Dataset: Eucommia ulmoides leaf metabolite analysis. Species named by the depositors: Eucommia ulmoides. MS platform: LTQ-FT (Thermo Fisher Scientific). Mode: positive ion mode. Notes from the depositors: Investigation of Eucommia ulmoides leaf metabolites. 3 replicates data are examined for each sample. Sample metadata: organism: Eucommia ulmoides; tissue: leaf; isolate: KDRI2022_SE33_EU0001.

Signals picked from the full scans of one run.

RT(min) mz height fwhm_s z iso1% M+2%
15.88 701.239 3.8e4 11 - - -
15.88 395.095 3.1e4 11 - - -
15.88 649.245 2.7e4 9 - - -
15.88 355.103 2.5e4 16 - - -
15.88 681.263 1.4e4 11 - - -
15.91 811.300 7.1e4 11 1 39 -
15.91 675.195 3.0e4 7 - - -
15.91 605.163 1.9e4 11 - - -
15.91 663.262 1.6e4 7 - - -
15.91 322.092 1.6e4 16 - - -
15.91 811.256 1.5e4 11 - - -
15.95 359.742 2.1e4 7 - - -
15.98 627.228 3.3e4 26 - - -
16.01 1095.414 6.0e4 12 2 122 -
16.01 627.185 5.6e4 26 - - -
16.01 918.335 5.5e4 28 2 89 -
16.01 624.706 5.1e4 18 - - -
16.01 1077.374 4.7e4 8 2 115 -
16.01 1246.468 4.6e4 10 2 159 -
16.01 325.093 3.6e4 35 - - -
16.01 945.291 3.3e4 16 - - -
16.01 1169.327 3.1e4 19 - - -
16.01 679.225 3.1e4 21 1 48 -
16.01 1134.431 2.6e4 8 - - -
16.01 1093.398 2.2e4 8 - - -
16.01 305.116 1.6e4 18 - - -
16.05 911.395 5.8e4 38 1 49 -
16.05 1134.096 4.0e4 12 - - -
16.05 1220.949 4.0e4 12 - - -
16.05 1234.465 3.9e4 10 - - -
16.05 1234.801 3.4e4 12 - - -
16.05 811.420 3.2e4 10 - - -
16.05 944.359 2.4e4 16 - - -
16.05 269.802 2.4e4 18 - - -
16.05 1080.384 2.3e4 12 - - -
16.05 1229.431 2.1e4 14 - - -
16.05 643.150 1.7e4 18 - - -
16.08 539.633 3.4e4 12 - - -
16.08 269.806 2.7e4 14 - - -
16.08 609.295 1.7e4 24 - - -
16.11 325.098 2.3e4 29 - - -
16.11 1335.169 2.2e4 12 - - -
16.11 1008.356 1.8e4 10 - - -
16.14 781.290 6.4e4 16 - - -
16.18 1078.378 4.1e4 16 - - -
16.18 303.100 1.4e4 30 - - -
16.22 539.585 3.5e4 22 - - -
16.22 1209.748 2.9e4 20 3 121 -
16.25 1410.865 6.9e4 12 3 230 -
16.25 1058.439 6.0e4 14 2 96 -
16.25 1209.508 5.8e4 14 2 100 -
16.25 907.873 5.8e4 20 2 65 -
16.25 657.273 4.9e4 22 - - -
16.25 1210.510 4.9e4 14 - - -
16.25 304.110 3.9e4 16 - - -
16.25 1217.452 3.4e4 20 - - -
16.25 605.269 3.0e4 18 - - -
16.25 1007.979 2.9e4 16 3 193 -
16.25 1220.450 2.9e4 20 - - -
16.25 907.246 2.3e4 26 - - -
16.25 775.219 1.5e4 34 - - -
16.29 359.760 5.3e4 28 - - -
16.29 539.612 5.3e4 14 - - -
16.29 539.626 4.8e4 16 - - -
16.29 1021.031 4.8e4 9 - - -
16.29 359.722 4.5e4 16 - - -
16.29 1008.021 4.4e4 14 - - -
16.29 756.248 3.2e4 12 - - -
16.32 605.179 7.1e4 10 - - -
16.32 303.127 6.9e4 16 - - -
16.32 1008.689 6.0e4 12 - - -
16.32 551.319 3.5e4 20 - - -
16.32 1209.678 3.2e4 14 3 180 -
16.32 605.143 2.6e4 28 - - -
16.32 1310.778 2.4e4 10 - - -
16.35 359.745 3.5e4 26 - - -
16.35 303.136 1.4e4 10 - - -
16.38 775.763 4.7e4 20 - - -
16.42 624.205 3.9e4 12 - - -
16.42 995.374 3.8e4 8 - - -
16.42 945.290 2.7e4 8 - - -
16.48 781.275 3.3e4 8 - - -
16.48 1169.329 2.4e4 8 1 54 -
16.48 627.231 1.8e4 8 - - -
16.48 379.039 1.5e4 8 - - -
16.51 627.262 7.1e4 10 1 26 -
16.51 803.273 4.8e4 8 - - -
16.51 781.247 4.5e4 10 1 31 -
16.51 308.001 3.9e4 21 - - -
16.51 811.420 3.8e4 60 - - -
16.51 875.333 2.6e4 8 - - -
16.51 839.296 2.6e4 8 - - -
16.51 322.093 2.3e4 6 - - -
16.51 675.226 1.8e4 9 - - -
16.51 649.246 1.7e4 10 - - -
16.55 496.203 2.4e4 9 - - -
16.55 319.136 2.0e4 8 - - -
16.55 287.124 1.7e4 6 - - -
16.55 479.151 1.5e4 11 - - -
16.55 307.090 1.3e4 9 - - -
16.58 737.263 1.7e4 14 - - -
16.61 235.181 5.4e4 14 1 16 -
16.61 380.032 2.9e4 6 - - -
16.61 379.038 1.4e4 7 1 20 -
16.64 309.998 3.3e4 28 - - -
16.64 347.131 1.7e4 10 - - -
16.64 364.160 1.4e4 12 - - -
16.66 452.177 2.1e4 13 1 21 -
16.66 457.132 2.0e4 13 - - -
16.66 342.176 1.7e4 12 - - -
16.66 510.218 1.7e4 4 - - -
16.69 379.039 1.7e4 40 1 16 43
16.71 380.032 3.4e4 28 1 21 -
16.71 795.304 1.2e4 10 - - -
16.74 347.132 3.5e4 15 - - -
16.74 537.182 1.8e4 17 1 32 -
16.74 325.150 1.7e4 9 - - -
16.77 377.142 2.1e4 9 1 16 -
16.77 372.187 1.7e4 9 - - -
16.80 303.120 6.5e4 7 - - -
16.83 235.181 5.9e4 19 1 2 -
16.83 308.001 3.7e4 38 - - -
16.83 867.165 3.5e4 14 1 48 17
16.83 867.198 3.5e4 14 1 55 13
16.83 889.197 3.3e4 12 1 45 15
16.83 378.025 2.2e4 91 - - -
16.83 494.111 1.3e4 9 2 61 -
16.92 235.177 3.3e4 16 - - -
16.92 451.178 2.3e4 7 - - -
16.92 364.160 1.2e4 14 - - -
16.95 341.121 1.3e4 16 - - -
17.00 504.172 6.6e4 28 1 29 -
17.00 515.174 5.9e4 10 1 23 -
17.00 510.218 3.8e4 14 1 21 -
17.03 303.119 2.7e4 7 1 20 -
17.06 319.137 4.2e4 23 1 14 -
17.06 457.132 1.6e4 11 - - -
17.06 487.142 1.4e4 23 - - -
17.10 451.179 5.5e4 13 - - -
17.10 303.119 3.1e4 25 1 18 -
17.13 335.162 2.0e4 12 1 22 -
17.13 691.316 1.8e4 8 - - -
17.13 357.143 1.7e4 12 - - -
17.13 335.167 1.2e4 12 - - -
17.16 382.171 1.6e4 10 - - -
17.16 637.282 1.5e4 12 - - -
17.19 446.224 5.6e4 10 1 12 -
17.19 559.164 3.9e4 10 1 17 -
17.19 554.208 2.5e4 10 1 25 -
17.19 377.042 2.0e4 21 1 13 -
17.19 498.176 1.8e4 23 - - -
17.19 611.288 1.5e4 96 - - -
17.19 537.182 1.2e4 10 - - -
17.23 308.001 3.7e4 22 - - -
17.23 526.153 3.2e4 12 - - -
17.23 235.178 2.9e4 52 - - -
17.23 451.165 2.9e4 10 1 9 -
17.23 451.174 2.4e4 10 - - -
17.32 487.142 2.4e4 10 1 17 -
17.36 482.187 1.5e4 10 - - -
17.39 432.161 3.5e4 15 - - -
17.39 577.177 1.6e4 12 - - -
17.39 610.275 1.2e4 51 - - -
17.42 774.267 1.7e4 13 - - -
17.42 779.223 1.6e4 13 - - -
17.42 271.188 1.4e4 52 - - -
17.54 235.181 7.4e4 58 1 15 -
17.54 1123.680 6.5e4 81 1 59 22
17.54 743.274 2.1e4 16 1 25 -
17.54 336.173 2.0e4 8 - - -
17.54 810.373 1.9e4 25 - - -
17.54 378.166 1.8e4 16 1 13 -
17.54 358.155 1.7e4 7 - - -
17.54 495.151 1.7e4 16 - - -
17.54 1118.724 1.6e4 86 1 69 21
17.54 303.119 1.5e4 15 - - -
17.54 554.208 1.4e4 10 - - -
17.57 308.001 4.3e4 11 1 15 -
17.57 361.150 2.7e4 13 - - -
17.57 746.236 2.5e4 44 - - -
17.57 383.121 2.0e4 16 - - -
17.57 311.995 1.3e4 53 - - -
17.57 490.195 1.3e4 13 - - -
17.63 717.295 6.3e4 13 1 32 -
17.63 235.181 5.5e4 8 - - -
17.63 691.316 4.2e4 11 1 36 -
17.63 357.143 4.2e4 17 1 15 -
17.63 357.149 2.8e4 15 - - -
17.63 695.313 2.4e4 13 1 36 -
17.63 591.326 1.3e4 15 - - -
17.63 386.142 1.2e4 13 - - -
17.66 669.333 5.2e4 10 1 37 -
17.66 335.162 3.2e4 15 1 22 -
17.66 377.042 2.6e4 31 - - -
17.66 810.902 2.2e4 31 1 14 -
17.66 929.309 1.8e4 10 1 64 -
17.66 595.121 1.8e4 17 1 39 -
17.66 379.039 1.7e4 30 - - -
17.66 317.159 1.6e4 12 - - -
17.66 298.150 1.5e4 13 - - -
